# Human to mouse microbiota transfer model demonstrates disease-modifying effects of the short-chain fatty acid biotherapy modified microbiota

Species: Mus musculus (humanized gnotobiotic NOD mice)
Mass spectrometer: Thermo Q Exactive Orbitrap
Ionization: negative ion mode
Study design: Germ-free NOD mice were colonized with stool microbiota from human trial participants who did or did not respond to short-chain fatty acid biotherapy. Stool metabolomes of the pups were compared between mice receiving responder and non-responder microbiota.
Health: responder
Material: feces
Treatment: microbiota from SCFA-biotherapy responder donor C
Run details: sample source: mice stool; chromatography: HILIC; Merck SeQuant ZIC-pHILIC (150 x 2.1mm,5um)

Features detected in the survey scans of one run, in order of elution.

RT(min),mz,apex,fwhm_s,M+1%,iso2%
13.34,335.1227,5.7e5,17,-,-
13.34,287.0895,3.3e5,30,-,-
13.34,357.1049,2.9e5,14,-,-
13.34,201.0514,2.8e5,24,-,-
13.36,313.1403,3.0e6,18,-,-
13.36,203.0672,1.4e6,17,-,-
13.36,87.0087,4.4e5,8,-,-
13.37,113.0355,6.2e5,18,-,-
13.37,194.0325,4.7e5,17,-,-
13.39,285.0845,1.2e6,38,-,-
13.39,156.9430,1.0e6,156,-,-
13.39,809.2558,5.8e5,18,46,-
13.39,279.0963,4.9e5,37,-,-
13.39,331.0817,4.3e5,21,31,-
13.41,247.0823,2.2e6,22,-,-
13.41,304.1038,1.6e6,37,13,-
13.41,426.1266,6.4e5,24,28,-
13.41,115.0036,4.9e5,28,-,-
13.41,137.9866,4.7e5,13,-,-
13.41,643.1172,3.0e5,11,-,-
13.41,264.0542,2.9e5,43,-,-
13.42,318.1307,1.5e6,40,-,-
13.42,189.0768,7.4e5,45,-,-
13.44,330.0804,1.7e6,23,-,-
13.45,364.0491,9.9e5,19,-,-
13.45,87.0086,4.8e5,4,-,-
13.45,368.0447,4.5e5,22,-,-
13.45,208.0253,3.3e5,17,-,-
13.45,253.1307,2.8e5,17,-,-
13.47,334.0775,1.7e6,35,-,-
13.47,295.1036,1.6e6,38,-,-
13.47,236.0572,4.3e5,25,-,-
13.47,175.0723,4.3e5,20,-,-
13.48,94.9805,2.0e6,20,-,-
13.48,224.0202,4.6e5,23,-,-
13.48,625.0946,4.1e5,13,-,-
13.48,488.3083,4.1e5,116,-,-
13.50,163.0247,4.9e5,19,-,-
13.50,87.0088,4.7e5,12,-,-
13.50,234.0442,4.6e5,24,-,-
